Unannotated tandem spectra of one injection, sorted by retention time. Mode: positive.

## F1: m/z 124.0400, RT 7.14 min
Mass,RA
123.0169,4
123.0503,18
123.0946,5
123.1191,4
124.0397,100
124.0891,31

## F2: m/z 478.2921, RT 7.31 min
Mass,RA
149.0974,16
184.0732,39
337.2730,80
338.2809,29
344.1777,12
399.3450,13
406.2018,12
460.2844,31
475.2113,13
478.2977,100

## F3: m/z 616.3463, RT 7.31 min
Mass,RA
129.0711,13
165.1189,16
243.0259,18
258.2537,14
286.0699,86
288.0751,15
313.2687,36
580.3268,16
596.0731,13
616.3417,100

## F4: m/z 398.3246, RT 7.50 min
Mass,RA
85.0297,27
125.0930,16
135.1185,31
205.7948,15
252.1398,16
296.2906,38
332.9539,15
360.2422,16
396.2941,18
398.3228,100

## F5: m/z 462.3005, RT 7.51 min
Mass,RA
85.0765,6
281.0715,7
290.2787,16
308.2945,12
319.6833,6
336.1523,6
388.2635,8
413.7169,6
444.2877,8
462.2979,100

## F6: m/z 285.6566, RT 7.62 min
Mass,RA
118.9239,30
154.9428,35
167.0253,21
184.0727,77
194.1154,28
214.2697,22
243.1647,24
265.1691,21
277.1549,100
277.3141,21

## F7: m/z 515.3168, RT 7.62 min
Mass,RA
86.0983,7
104.1081,63
105.1126,7
140.0685,8
146.9822,13
184.0740,7
313.2728,16
459.2488,89
460.2492,23
515.3169,100

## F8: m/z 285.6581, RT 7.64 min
Mass,RA
81.0757,21
104.1096,27
118.9198,26
190.9619,31
210.9637,24
240.0278,22
256.1288,23
267.9268,22
276.8631,26
277.1540,100

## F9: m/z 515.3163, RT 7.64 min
Mass,RA
86.0999,12
104.1087,42
105.1128,4
140.0695,6
146.9820,6
313.2741,13
459.2487,100
460.2501,21
478.3278,10
515.3156,64

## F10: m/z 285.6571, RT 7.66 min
Mass,RA
86.0986,36
104.1092,38
118.9165,34
122.0721,48
180.9556,31
184.0754,100
210.9689,35
243.1535,44
277.1519,38
283.2606,39

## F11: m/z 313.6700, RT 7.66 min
Mass,RA
104.1103,17
139.0311,12
141.1270,13
161.1386,12
202.7786,14
270.2871,13
277.1542,18
279.2274,13
286.2141,13
313.6719,100

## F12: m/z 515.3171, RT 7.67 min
Mass,RA
104.1085,38
140.0672,7
146.9789,10
184.0731,4
313.2730,29
459.2513,100
460.2503,16
478.2508,4
485.7772,5
515.3103,70

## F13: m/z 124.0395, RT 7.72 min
Mass,RA
80.0495,6
124.0397,100

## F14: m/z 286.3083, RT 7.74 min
Mass,RA
86.0947,31
112.9699,39
184.0732,30
229.9363,26
242.9013,26
256.1125,29
265.1403,36
268.2999,100
269.2997,39
269.3337,39

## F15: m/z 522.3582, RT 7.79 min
Mass,RA
125.0013,10
157.0620,3
184.0731,100
185.0791,5
339.2873,5
451.2163,4
475.2091,4
519.3234,8
520.3346,4
522.3561,41

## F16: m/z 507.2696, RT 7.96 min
Mass,RA
123.1200,7
176.9958,8
184.0736,29
185.0766,9
195.0026,35
196.0082,11
269.0404,7
365.2900,8
505.3408,8
507.2720,100

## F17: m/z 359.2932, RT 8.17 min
Mass,RA
95.0867,22
135.1205,23
137.1262,19
149.1307,34
151.1430,23
195.1355,25
263.2011,25
341.2775,21
343.2596,19
359.2918,100

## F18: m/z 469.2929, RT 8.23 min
Mass,RA
83.0858,7
87.0439,5
97.1023,11
98.9846,27
155.0102,100
173.0223,41
229.0459,60
297.2786,5
395.2518,10
469.2911,84

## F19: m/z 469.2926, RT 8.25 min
Mass,RA
98.9861,32
123.1164,4
155.0097,100
156.0151,7
173.0200,25
229.0465,55
299.2848,4
373.2201,4
395.2597,19
469.2941,47

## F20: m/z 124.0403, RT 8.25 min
Mass,RA
123.0550,22
124.0399,100
124.0895,10

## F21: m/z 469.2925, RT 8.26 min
Mass,RA
98.9860,21
125.1317,4
155.0096,100
173.0215,28
228.9798,4
229.0454,40
230.0540,4
297.2813,14
395.2615,13
469.2897,40

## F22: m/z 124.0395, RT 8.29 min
Mass,RA
122.0294,4
124.0384,100

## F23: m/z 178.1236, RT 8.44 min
Mass,RA
95.0825,9
114.9567,8
149.0106,7
161.1307,12
167.0952,11
178.1199,100

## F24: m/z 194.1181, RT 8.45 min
Mass,RA
122.0941,8
132.9623,11
135.0452,34
148.9756,4
150.0314,8
170.9566,17
187.9640,7
194.1156,100

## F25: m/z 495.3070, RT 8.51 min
Mass,RA
98.9863,15
155.0114,100
173.0208,37
184.0738,16
229.0444,50
247.0594,23
249.2593,25
250.2623,9
493.3313,10
495.3127,71

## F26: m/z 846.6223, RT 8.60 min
Mass,RA
104.1075,8
146.9844,4
341.3009,9
467.2572,6
487.2786,33
488.2925,6
546.3544,100
547.3563,26
548.2967,9
808.0037,5

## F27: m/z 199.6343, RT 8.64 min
Mass,RA
83.0881,78
95.0849,73
111.0792,78
138.1378,65
160.0871,68
170.1129,89
176.9683,100
181.0540,68
181.1579,92
188.1371,95

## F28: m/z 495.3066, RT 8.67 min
Mass,RA
98.9854,42
155.0097,86
173.0217,42
184.0727,15
229.0468,55
308.9531,17
375.2394,19
431.6512,17
493.3172,19
495.3041,100

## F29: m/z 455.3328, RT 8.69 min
Mass,RA
115.0392,11
149.0108,2
304.6758,5
375.2439,2
382.1868,3
415.2197,2
437.3427,2
453.3089,5
453.3652,3
455.3332,100

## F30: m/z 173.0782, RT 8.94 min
Mass,RA
121.9797,8
130.0654,5
131.0654,7
134.9965,14
149.9434,17
150.0138,9
153.9604,8
154.0995,8
170.0418,8
173.0775,100

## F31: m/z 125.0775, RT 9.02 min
Mass,RA
78.0363,44
84.0432,21
84.9616,89
125.0757,100

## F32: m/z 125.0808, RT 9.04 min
Mass,RA
83.0546,20
116.9687,16
125.0836,100

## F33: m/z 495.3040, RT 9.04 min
Mass,RA
155.0121,47
285.2596,15
322.3353,17
327.7867,19
341.3057,100
348.1997,17
474.3658,16
477.3068,29
492.3174,20
493.3466,40

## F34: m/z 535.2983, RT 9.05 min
Mass,RA
104.1072,5
176.9935,13
184.0760,9
194.9986,17
269.0408,6
337.2069,9
341.3014,20
443.2521,18
533.3779,11
535.2999,100

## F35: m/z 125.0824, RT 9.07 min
Mass,RA
78.0364,26
80.0526,41
84.9627,19
116.9774,12
125.0856,100

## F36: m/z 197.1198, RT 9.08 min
Mass,RA
81.0717,33
97.0646,16
99.0853,11
109.1030,16
112.9928,16
130.9795,12
131.0019,27
149.0128,100
150.0142,11
167.0262,69

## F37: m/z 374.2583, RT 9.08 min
Mass,RA
112.0338,7
131.0028,8
149.0121,10
167.0242,9
243.1459,8
263.2408,13
319.1974,14
337.2024,41
338.2024,8
374.2582,100

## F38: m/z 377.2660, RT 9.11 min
Mass,RA
131.0051,2
137.1296,1
153.1271,1
167.0243,2
175.1482,1
338.2113,1
374.7583,11
375.2619,6
375.7594,3
377.2660,100

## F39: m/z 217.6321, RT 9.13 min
Mass,RA
79.0570,9
81.0719,15
131.0018,36
137.1341,15
149.0115,30
167.0255,15
168.0267,9
197.1207,38
206.1233,100
207.1308,14

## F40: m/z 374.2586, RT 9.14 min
Mass,RA
131.0024,23
133.0983,10
149.0112,16
183.1548,10
243.1440,16
246.2232,9
263.2351,21
337.2043,28
355.2050,11
374.2581,100

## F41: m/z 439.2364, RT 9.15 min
Mass,RA
155.0079,25
183.0410,27
260.1350,23
313.2731,60
319.1957,17
321.2015,20
337.2058,100
338.2014,19
421.2802,18
439.2416,27

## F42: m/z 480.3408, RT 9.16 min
Mass,RA
85.0688,14
139.0183,16
283.1735,20
308.3229,23
312.2971,17
326.3406,39
337.2103,20
338.3373,18
465.3855,16
480.3421,100

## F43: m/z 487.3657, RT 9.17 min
Mass,RA
95.0899,7
234.0866,9
242.1659,7
249.1407,8
314.2738,10
423.2299,6
466.1278,8
485.2782,16
485.3278,31
487.3638,100

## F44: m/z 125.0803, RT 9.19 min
Mass,RA
84.9589,100
115.9667,32

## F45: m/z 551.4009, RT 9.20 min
Mass,RA
131.0016,5
197.1163,5
206.1269,12
337.2042,18
374.2602,100
374.7600,55
375.2590,11
376.2596,6
549.4127,4
551.4028,12

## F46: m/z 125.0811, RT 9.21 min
Mass,RA
80.0492,26
84.0465,48
84.9613,27
107.0579,49
115.0273,29
123.0893,33
125.0840,100

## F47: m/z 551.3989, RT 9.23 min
Mass,RA
131.0020,9
149.0115,7
167.0254,7
243.1455,13
319.1943,7
337.2037,29
374.2586,100
374.7583,37
375.2632,15
551.3972,8

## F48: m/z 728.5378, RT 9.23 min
Mass,RA
197.1184,3
337.2054,4
374.2562,23
374.7593,11
375.2586,5
377.2659,100
378.2703,17
551.3986,18
551.8995,12
552.4009,3

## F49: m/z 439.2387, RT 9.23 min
Mass,RA
82.9480,11
337.1590,12
337.2026,100
339.2278,16
343.2958,11
355.2123,31
393.2185,17
393.2404,22
394.2362,21
439.2426,14

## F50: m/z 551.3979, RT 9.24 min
Mass,RA
131.0015,9
206.1252,11
337.2055,12
337.2712,10
355.2144,9
374.2585,100
374.7585,27
375.2549,11
375.7680,13
551.3942,13

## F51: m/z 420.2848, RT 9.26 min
Mass,RA
166.0857,3
183.0440,5
243.1430,5
317.2505,3
337.2032,6
343.2018,5
374.2593,100
374.7639,22
375.2615,22
418.2967,8

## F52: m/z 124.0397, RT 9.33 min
Mass,RA
97.0812,5
124.0394,100

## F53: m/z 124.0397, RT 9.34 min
Mass,RA
84.9617,3
124.0407,100

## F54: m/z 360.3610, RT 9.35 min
Mass,RA
91.0557,12
93.0567,10
97.1055,10
145.0907,16
268.2989,26
277.1401,12
317.1816,21
335.1950,21
358.2802,14
360.3589,100

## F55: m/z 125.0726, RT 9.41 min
Mass,RA
84.9621,64
113.0283,84
117.9758,100
121.0165,45

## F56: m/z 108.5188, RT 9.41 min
Mass,RA
86.5042,5
96.0121,14
97.5184,28
98.5140,100
106.9480,6

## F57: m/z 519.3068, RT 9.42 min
Mass,RA
176.9932,24
216.9744,15
251.0261,43
319.1600,16
338.2039,21
355.2564,16
427.2524,14
480.2881,18
517.3500,26
519.3017,100

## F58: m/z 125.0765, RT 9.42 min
Mass,RA
84.9626,100
119.9917,35

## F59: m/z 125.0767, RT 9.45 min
Mass,RA
84.9590,30
111.9939,13
115.9623,11
116.9755,10
125.0733,100

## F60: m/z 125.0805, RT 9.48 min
Mass,RA
78.0360,71
80.0360,100
98.0172,94
102.9552,97
102.9735,90

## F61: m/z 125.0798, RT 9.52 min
Mass,RA
84.9621,61
102.9682,17
113.0351,23
115.9675,23
116.9710,41
117.0288,21
117.9604,23
118.9648,22
125.0759,100

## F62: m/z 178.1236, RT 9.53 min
Mass,RA
98.9856,10
104.0508,9
119.0517,26
120.0558,9
131.0041,11
149.0231,9
153.9368,6
178.1212,100

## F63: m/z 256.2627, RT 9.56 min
Mass,RA
83.0538,10
126.0322,30
163.1576,19
164.9853,18
187.9958,17
189.9963,25
216.1155,11
219.9768,13
237.2196,14
256.2618,100

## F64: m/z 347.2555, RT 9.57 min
Mass,RA
89.9785,20
113.1314,16
209.1398,11
231.1467,12
302.2029,13
303.1883,12
326.2534,12
345.2058,14
345.2384,19
347.2587,100

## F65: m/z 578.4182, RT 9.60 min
Mass,RA
104.1085,13
106.0540,7
184.0737,62
185.0748,8
251.2043,5
395.3571,16
475.3188,10
575.3853,8
576.3903,10
578.4218,100

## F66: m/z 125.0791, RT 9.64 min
Mass,RA
84.9605,40
116.9722,22
123.0581,13
125.0795,100

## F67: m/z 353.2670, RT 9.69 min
Mass,RA
155.0572,15
212.1309,12
231.1310,9
263.2327,12
313.2865,9
331.3090,12
333.2672,12
335.1635,13
351.2260,22
353.2655,100

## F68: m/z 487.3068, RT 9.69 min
Mass,RA
81.0722,21
97.1026,21
121.0985,23
197.0788,85
235.1002,19
291.2296,37
469.2862,47
484.3701,21
485.3323,39
487.3107,100

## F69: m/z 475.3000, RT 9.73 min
Mass,RA
251.0452,100
252.0503,12
307.1040,57
308.1084,19
339.2101,20
363.1696,90
419.2361,69
472.3950,11
473.3616,19
475.3035,51

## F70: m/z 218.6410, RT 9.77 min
Mass,RA
111.1159,18
131.0002,41
149.0126,51
158.0131,14
167.0213,64
174.1387,16
207.0984,25
207.1326,100
208.1316,13
217.1048,40

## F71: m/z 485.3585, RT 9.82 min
Mass,RA
124.1158,5
163.1025,4
197.0798,10
218.1565,4
321.2742,14
343.1876,4
482.3795,4
483.3160,6
483.3825,12
485.3563,100

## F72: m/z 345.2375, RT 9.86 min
Mass,RA
95.0872,8
119.0855,10
150.1015,5
201.1164,6
207.1085,6
239.2132,7
264.2224,6
337.2126,7
343.1923,22
345.2371,100

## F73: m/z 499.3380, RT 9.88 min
Mass,RA
127.0340,3
140.0685,23
155.0055,4
171.1434,2
496.3604,4
497.2353,3
497.2796,23
497.3232,4
497.3625,10
499.3416,100

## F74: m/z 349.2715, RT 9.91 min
Mass,RA
79.0567,7
89.0639,12
107.0868,8
173.0405,7
221.1533,6
333.2609,7
347.1263,7
347.2542,21
347.2921,9
349.2712,100

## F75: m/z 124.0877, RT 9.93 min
Mass,RA
79.0410,10
80.0512,32
113.9647,8
122.0831,5
124.0878,100

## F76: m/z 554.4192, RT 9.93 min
Mass,RA
112.0294,16
207.1329,11
223.0484,23
244.1503,14
322.2133,8
339.2182,11
376.2733,100
376.7742,91
377.2757,15
554.4151,29

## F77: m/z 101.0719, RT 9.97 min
Mass,RA
87.6218,9
88.6345,9
101.0712,100

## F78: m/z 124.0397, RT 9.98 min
Mass,RA
83.0629,5
124.0401,100

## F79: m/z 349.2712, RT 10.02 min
Mass,RA
121.0744,16
131.0885,14
184.1030,14
247.2514,18
255.7324,18
261.7189,14
284.8893,18
327.2699,17
328.2513,18
349.2683,100

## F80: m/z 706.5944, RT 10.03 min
Mass,RA
350.2527,7
350.3021,100
351.3090,23
352.3040,5
353.2650,7
379.2827,33
380.2857,6
703.6036,6
704.4682,6
704.5140,6

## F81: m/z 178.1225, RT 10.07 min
Mass,RA
93.0692,6
103.9505,6
119.0525,21
120.0574,8
135.0040,6
138.0937,7
155.9758,6
159.9512,6
178.1254,100

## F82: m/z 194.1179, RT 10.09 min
Mass,RA
120.0770,10
135.0242,8
135.0441,27
154.1347,6
168.0993,8
170.9476,7
177.0201,6
194.1192,100

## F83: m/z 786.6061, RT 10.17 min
Mass,RA
125.0019,7
166.0626,3
184.0383,4
184.0741,100
185.0774,11
311.0456,4
485.3618,5
585.3904,3
599.4057,4
786.5954,38

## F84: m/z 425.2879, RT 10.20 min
Mass,RA
97.1047,2
135.1211,1
137.0971,1
163.1115,3
165.0907,7
189.0899,1
191.0996,1
205.1283,2
367.2093,1
425.2867,100

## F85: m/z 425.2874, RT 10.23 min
Mass,RA
93.0737,2
139.0984,2
165.0912,11
183.0424,2
216.0234,2
224.1509,2
257.1528,2
387.3348,2
414.7055,3
425.2870,100

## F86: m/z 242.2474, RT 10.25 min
Mass,RA
82.0653,8
97.0962,8
111.1229,9
182.0890,10
201.0877,13
202.8919,10
211.2008,8
223.1403,21
225.1074,8
242.2440,100

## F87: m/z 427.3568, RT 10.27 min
Mass,RA
109.1020,10
165.0901,27
205.1188,10
217.1243,7
323.2663,6
345.2774,8
380.3855,7
425.2253,8
425.2862,100
427.3603,58

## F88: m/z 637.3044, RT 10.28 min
Mass,RA
337.0229,27
338.0294,7
393.0857,25
394.0912,7
469.1159,7
525.1845,9
581.2425,43
582.2487,22
634.4458,16
637.3073,100

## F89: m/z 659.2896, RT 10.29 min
Mass,RA
99.8505,8
145.0989,8
155.9647,6
339.2800,8
363.2156,11
639.3224,10
641.6783,7
656.4516,11
657.4697,16
659.2896,100

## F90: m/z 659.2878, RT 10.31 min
Mass,RA
123.0812,4
164.9287,4
277.2191,6
305.2418,4
339.2859,15
340.2963,8
345.2168,6
579.0275,4
657.4597,7
659.2872,100

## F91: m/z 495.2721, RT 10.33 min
Mass,RA
137.0957,7
230.9048,8
235.0222,7
331.2731,7
467.1232,9
475.3016,9
481.3169,9
493.3301,17
493.3700,11
495.2727,100

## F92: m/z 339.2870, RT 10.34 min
Mass,RA
84.9650,3
211.1115,3
267.8723,3
291.0057,3
294.2286,3
300.1761,3
331.2139,3
337.1196,4
337.2746,19
339.2850,100

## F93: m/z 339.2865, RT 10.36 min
Mass,RA
163.1495,4
188.9803,6
191.0208,4
219.0297,4
303.7411,4
314.2139,5
331.2171,13
337.1096,5
337.2711,37
339.2875,100

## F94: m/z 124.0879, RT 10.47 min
Mass,RA
96.0433,4
115.9660,3
124.0875,100

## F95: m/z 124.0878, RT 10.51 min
Mass,RA
83.0638,5
102.9701,5
106.0295,4
124.0867,100

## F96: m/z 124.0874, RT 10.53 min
Mass,RA
84.9611,7
107.0554,4
115.9663,10
124.0885,100

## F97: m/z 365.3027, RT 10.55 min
Mass,RA
183.1394,7
190.1396,7
257.1481,8
300.1799,10
305.2986,7
339.2153,37
345.8257,11
357.2350,7
363.2841,100
365.3002,95

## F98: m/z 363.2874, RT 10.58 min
Mass,RA
80.9526,12
119.0884,12
152.9588,12
200.1450,12
264.2003,16
318.6830,15
339.2201,21
340.2307,18
361.1419,10
363.2824,100

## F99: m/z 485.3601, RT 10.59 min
Mass,RA
117.0954,4
132.1005,5
313.2808,7
351.3105,4
467.3545,6
478.3249,5
482.3365,6
483.3463,83
483.4311,4
485.3598,100

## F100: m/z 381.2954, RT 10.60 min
Mass,RA
169.0184,20
189.0071,39
203.0171,27
310.8454,13
339.1790,61
357.1935,100
359.1963,27
363.2365,15
379.2794,54
381.2956,33

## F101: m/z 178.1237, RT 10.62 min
Mass,RA
119.0507,16
121.0740,6
135.9333,8
147.0522,9
149.0742,3
153.9402,7
155.9774,10
158.1834,4
178.1232,100

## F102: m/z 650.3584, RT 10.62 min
Mass,RA
144.0675,19
213.1259,12
237.0267,12
468.3119,13
647.2797,13
647.4235,17
647.4908,16
648.3925,17
648.4484,14
650.3557,100

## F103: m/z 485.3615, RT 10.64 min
Mass,RA
121.0370,7
137.1321,6
263.1462,7
313.2671,7
365.3203,6
447.2129,6
467.3571,8
482.3808,5
483.3449,100
485.3594,91

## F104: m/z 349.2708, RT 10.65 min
Mass,RA
306.2477,1
349.2707,100

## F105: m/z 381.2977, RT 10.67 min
Mass,RA
167.0390,8
185.0115,8
189.0033,17
198.9987,10
235.0984,8
339.1779,18
357.1938,26
359.2013,7
379.2874,12
381.2973,100

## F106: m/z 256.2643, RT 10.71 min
Mass,RA
84.0631,7
95.0855,14
97.9934,8
115.9669,8
188.0977,12
240.1402,10
256.2613,100

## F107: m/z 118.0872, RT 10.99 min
Mass,RA
76.9348,4
77.9333,2
94.0136,3
94.9435,3
118.0867,100

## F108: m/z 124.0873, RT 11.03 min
Mass,RA
123.0560,3
123.0923,16
123.9672,4
124.0392,56
124.0873,100

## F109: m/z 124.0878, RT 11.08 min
Mass,RA
80.0525,5
84.0597,4
115.9652,2
124.0875,100

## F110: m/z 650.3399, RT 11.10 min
Mass,RA
144.0641,18
186.0756,37
204.0879,34
264.2683,23
279.0010,34
366.1379,96
367.1448,20
647.4470,16
647.4893,18
650.3365,100

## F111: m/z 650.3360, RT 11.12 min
Mass,RA
186.0751,61
204.0871,29
264.2642,41
278.9995,36
297.0118,19
366.1368,37
381.0333,23
647.3954,17
648.4631,21
650.3371,100

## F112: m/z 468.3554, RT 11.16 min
Mass,RA
109.1093,11
153.9927,9
162.9952,10
186.0635,13
341.3028,17
366.1347,10
382.7490,9
466.3833,13
466.5414,20
468.3597,100

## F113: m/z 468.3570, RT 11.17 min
Mass,RA
109.0666,9
204.0792,8
299.2466,6
301.1995,7
305.2843,8
313.0211,6
412.1814,6
416.7539,6
465.3602,15
468.3555,100

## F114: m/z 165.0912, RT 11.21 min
Mass,RA
83.0612,37
93.8790,27
124.0831,88
125.0721,100
137.1006,37
148.0861,51
149.1087,39
151.0151,61

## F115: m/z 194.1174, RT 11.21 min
Mass,RA
103.0539,7
125.0794,11
134.0592,13
135.0453,19
137.0564,8
149.0971,9
169.9830,6
180.9969,7
194.1148,100

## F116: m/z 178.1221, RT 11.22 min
Mass,RA
91.0481,10
119.0489,6
137.9632,7
153.9393,10
155.9197,12
178.1260,100

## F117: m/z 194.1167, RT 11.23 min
Mass,RA
89.0630,17
119.0814,10
121.9577,7
135.0434,24
151.9365,11
177.0756,11
177.1078,12
194.1156,100

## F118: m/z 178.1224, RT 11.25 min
Mass,RA
91.0576,10
111.0586,10
119.0467,18
135.9264,11
137.0586,14
151.1207,7
172.9487,7
178.1210,100

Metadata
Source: Mus musculus
MS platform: maXis
Preparation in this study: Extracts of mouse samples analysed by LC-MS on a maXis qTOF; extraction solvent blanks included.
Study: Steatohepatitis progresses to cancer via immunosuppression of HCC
